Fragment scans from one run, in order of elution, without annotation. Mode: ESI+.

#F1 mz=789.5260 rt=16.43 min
strong (>30%): 789.532
medium (5-30%): 641.949 654.987
weak (<5%): 511.020 541.389 685.802

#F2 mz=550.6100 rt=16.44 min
strong (>30%): 550.613
medium (5-30%): 140.964 163.000 179.103 207.097 301.135 336.899 366.172 484.233 503.347

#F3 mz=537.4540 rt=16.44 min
strong (>30%): 198.999 283.181 284.013 358.203 385.178 412.918 452.179 454.971 467.264 519.212

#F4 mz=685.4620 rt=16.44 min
strong (>30%): 535.921 685.452
medium (5-30%): 166.121 329.130 396.216 411.248 448.301 505.338 548.833 640.326 645.479 682.634

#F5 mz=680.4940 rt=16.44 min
strong (>30%): 164.093 226.949 321.050 399.335 478.171 529.112 592.038 597.976 645.443

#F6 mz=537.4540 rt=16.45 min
strong (>30%): 227.148 447.865 454.969 478.193
medium (5-30%): 219.102 243.088 251.037 281.292 343.134 405.245 456.962

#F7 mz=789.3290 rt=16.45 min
strong (>30%): 233.184 238.147 272.047 387.030 561.170 567.340 613.888 635.916 669.804 686.141 695.548 729.974 730.971 762.494

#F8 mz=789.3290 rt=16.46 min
strong (>30%): 177.109 236.089 268.112 417.096 443.019 551.836 744.289 748.979 749.562 769.014 772.034

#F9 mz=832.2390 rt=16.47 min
strong (>30%): 355.066 355.082 832.239
medium (5-30%): 221.090 222.088 281.048 356.057 356.080 429.083 429.110 503.107 503.121 577.133 776.508

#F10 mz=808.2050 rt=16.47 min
strong (>30%): 808.207
medium (5-30%): 74.094 219.172 302.050 384.106 441.101 490.966 582.072 627.055 670.946 791.270 791.501 792.523 793.273

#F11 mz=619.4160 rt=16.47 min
strong (>30%): 332.195 411.788 421.487 431.280 484.954 579.472 607.702
medium (5-30%): 133.082 226.953 353.095 399.002 480.764 483.172

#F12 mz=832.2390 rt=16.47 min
strong (>30%): 281.049 355.066 355.084 356.075 832.246
medium (5-30%): 221.083 221.101 222.092 282.056 295.097 429.099 430.086 503.113 503.127

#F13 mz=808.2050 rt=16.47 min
strong (>30%): 808.215
medium (5-30%): 124.119 196.079 389.244 395.093 485.011 547.139 655.907 672.529 677.241 767.122 770.556 773.945 796.546

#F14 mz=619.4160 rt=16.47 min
strong (>30%): 175.032 198.993 226.946 298.032 314.309 343.222 417.075 511.835 538.961 591.299

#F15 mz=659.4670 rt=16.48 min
strong (>30%): 133.092 176.066 243.021 266.936 396.966 438.943 439.188 455.130 462.956 533.249 560.702

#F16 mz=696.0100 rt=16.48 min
strong (>30%): 243.945 329.215 440.858 655.455 664.426 681.218 696.018
medium (5-30%): 144.982 400.989 486.907 518.931 615.002 659.560 679.623

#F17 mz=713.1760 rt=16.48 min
strong (>30%): 426.831 508.941 680.484 696.208 696.459
medium (5-30%): 161.019 398.925 456.810 493.099 510.959 632.936 695.955 697.187 701.778

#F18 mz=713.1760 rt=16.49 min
strong (>30%): 713.180
medium (5-30%): 217.061 289.059 334.200 431.257 433.861 442.018 577.939 626.776 696.205 696.432 696.472

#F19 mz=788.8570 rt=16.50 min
strong (>30%): 788.867
medium (5-30%): 311.931 384.203 448.920 449.924 684.832 728.589 754.534 772.780 776.972 784.630
weak (<5%): 364.943 584.897 703.552

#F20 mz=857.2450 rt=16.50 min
strong (>30%): 857.234
medium (5-30%): 158.962 270.978 280.135 298.002 450.037 465.224 634.409 640.474 706.831 707.991 714.852 721.849 829.495

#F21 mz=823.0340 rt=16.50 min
strong (>30%): 250.952 362.929 498.903 506.017 566.907 574.044 670.962 708.931 734.475 777.121 785.749 808.285 808.782 814.544

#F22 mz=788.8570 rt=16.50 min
strong (>30%): 788.864
medium (5-30%): 189.058 243.941 311.922 396.900 459.289 623.416 624.950 639.398 720.901 729.993 768.761 771.533 772.755

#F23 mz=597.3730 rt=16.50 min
strong (>30%): 259.131 597.380
medium (5-30%): 132.920 152.991 226.946 259.094 337.137 359.245 395.100 447.973 508.377 582.734

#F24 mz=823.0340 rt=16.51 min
strong (>30%): 226.944 362.924 430.908 431.910 439.882 470.914 483.223 507.220 574.049 620.904 760.779 797.928 806.501 807.890

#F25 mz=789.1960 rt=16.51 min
strong (>30%): 789.196
medium (5-30%): 528.915
weak (<5%): 105.908 293.152 407.065 420.887 447.894 448.898 488.117 490.285 685.919 744.219 756.481 773.028

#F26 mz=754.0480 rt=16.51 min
strong (>30%): 754.056
medium (5-30%): 414.864 430.914 686.440
weak (<5%): 314.221 324.192 353.939 414.830 414.949 422.330 482.921 486.953 505.063 618.935

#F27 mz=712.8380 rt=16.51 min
strong (>30%): 146.997 457.544 463.094 467.454 559.589 680.516 695.193 695.954 696.194 696.230 696.458 696.966 699.939 709.094

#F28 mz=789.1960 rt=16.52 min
strong (>30%): 789.200
medium (5-30%): 673.945
weak (<5%): 226.954 243.954 313.006 376.129 443.482 517.076 558.357 584.933 662.505 688.511 767.549 772.486

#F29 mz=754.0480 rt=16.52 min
strong (>30%): 754.054
medium (5-30%): 226.949 430.917
weak (<5%): 134.026 226.892 311.940 346.959 399.044 418.820 465.977 583.303 645.994 670.993 726.232

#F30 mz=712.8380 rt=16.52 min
strong (>30%): 90.977 226.942 305.157 405.013 441.154 442.127 445.965 630.952 672.635 673.478 680.497 685.538 696.226 696.442

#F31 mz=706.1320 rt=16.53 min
strong (>30%): 226.957 309.286 418.951 435.062 438.988 535.088 549.023 607.408 651.381 684.506 689.442 697.427 700.114 702.152

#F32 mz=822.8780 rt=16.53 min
strong (>30%): 430.909 677.604 822.881
medium (5-30%): 352.885 430.927 447.907 483.163 498.896 498.929 618.879 646.622 665.548 755.708 805.793

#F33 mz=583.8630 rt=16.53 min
strong (>30%): 226.949 243.943
medium (5-30%): 90.978 107.971 158.970 191.972 280.170 294.949 311.928 416.401 509.108
weak (<5%): 175.964 244.936 491.268

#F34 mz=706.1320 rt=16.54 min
strong (>30%): 227.958 458.917 653.451 679.753 684.498 692.446 700.885
medium (5-30%): 228.960 307.893 522.300 561.634 564.373 684.470 687.465

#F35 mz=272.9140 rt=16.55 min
strong (>30%): 230.145 231.143
medium (5-30%): 119.067 128.951 148.089 149.067 150.079 164.113 191.104 201.057 214.171 231.123 232.127 257.211

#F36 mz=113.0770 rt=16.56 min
strong (>30%): 62.026 70.066 72.087 84.069 84.084 89.934 102.954
medium (5-30%): 100.955 103.948

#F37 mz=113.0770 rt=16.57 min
strong (>30%): 70.069 72.989 83.059 98.083 98.091 103.945 103.957 104.953
medium (5-30%): 89.934 101.943

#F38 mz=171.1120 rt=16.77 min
strong (>30%): 71.930 71.935 72.938 88.983 89.939 89.944 112.958
medium (5-30%): 72.943 113.964 153.069
weak (<5%): 55.931 69.937 88.947

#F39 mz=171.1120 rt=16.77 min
strong (>30%): 71.930 89.940 112.955
medium (5-30%): 68.952 72.936 72.941 88.983 112.965
weak (<5%): 70.980 78.997 88.952 88.976 89.916 113.968

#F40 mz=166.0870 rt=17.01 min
strong (>30%): 84.960
medium (5-30%): 77.037 84.967
weak (<5%): 78.952 84.935 91.057 103.049 120.084

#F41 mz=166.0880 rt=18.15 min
strong (>30%): 84.961
medium (5-30%): 77.040 84.966 103.055
weak (<5%): 91.055 122.063 133.011

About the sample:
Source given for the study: cover crops
Preparation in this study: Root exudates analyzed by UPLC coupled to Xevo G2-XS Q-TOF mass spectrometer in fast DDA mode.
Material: root exudate
Study: CoverCrop RootExudates LCMS/MS DDA
